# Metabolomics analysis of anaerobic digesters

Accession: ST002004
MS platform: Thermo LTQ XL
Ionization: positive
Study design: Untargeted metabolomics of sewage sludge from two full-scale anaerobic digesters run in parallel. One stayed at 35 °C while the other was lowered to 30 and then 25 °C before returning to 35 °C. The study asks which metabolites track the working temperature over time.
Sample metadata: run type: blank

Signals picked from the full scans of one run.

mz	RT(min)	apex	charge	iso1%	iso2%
124.095	24.51	5.1e3	-	-	-
60.057	24.53	7.3e3	-	-	-
286.122	24.53	7.2e3	-	-	-
512.415	24.53	4.9e3	-	-	-
212.086	24.54	6.4e3	-	-	-
146.099	24.54	5.6e3	-	-	-
346.163	24.54	5.4e3	-	-	-
60.044	24.56	3.5e5	-	-	-
101.071	24.56	8.6e4	-	-	-
164.116	24.56	2.1e4	-	-	-
81.044	24.56	6.0e3	-	-	-
371.298	24.56	5.6e3	-	-	-
325.072	24.57	1.3e4	-	-	-
104.107	24.57	6.5e3	-	-	-
172.152	24.57	4.9e3	-	-	-
146.093	24.59	1.3e4	-	-	-
233.078	24.59	5.1e3	-	-	-
377.326	24.59	4.8e3	-	-	-
419.276	24.60	6.9e3	-	-	-
164.106	24.62	3.9e4	-	-	-
286.106	24.62	1.1e4	-	-	-
119.089	24.63	7.2e3	-	-	-
139.914	24.65	6.2e3	-	-	-
263.178	24.65	4.9e3	-	-	-
325.072	24.67	1.4e4	-	-	-
468.388	24.67	6.2e3	-	-	-
287.116	24.68	5.7e4	-	-	-
146.980	24.68	6.3e3	-	-	-
118.086	24.70	9.3e4	-	-	-
326.069	24.73	7.9e3	-	-	-
104.107	24.73	5.4e3	-	-	-
164.079	24.77	7.1e3	-	-	-
247.209	24.77	5.0e3	-	-	-
354.285	24.77	4.9e3	-	-	-
408.368	24.80	4.9e3	-	-	-
287.116	24.82	6.1e4	-	-	-
289.113	24.82	4.8e3	-	-	-
164.140	24.83	6.3e3	-	-	-
325.072	24.85	1.3e4	-	-	-
146.099	24.85	4.8e3	-	-	-
60.044	24.88	3.1e5	-	-	-
67.029	24.90	6.6e3	-	-	-
60.044	24.91	3.6e5	-	-	-
480.278	24.91	5.1e3	-	-	-
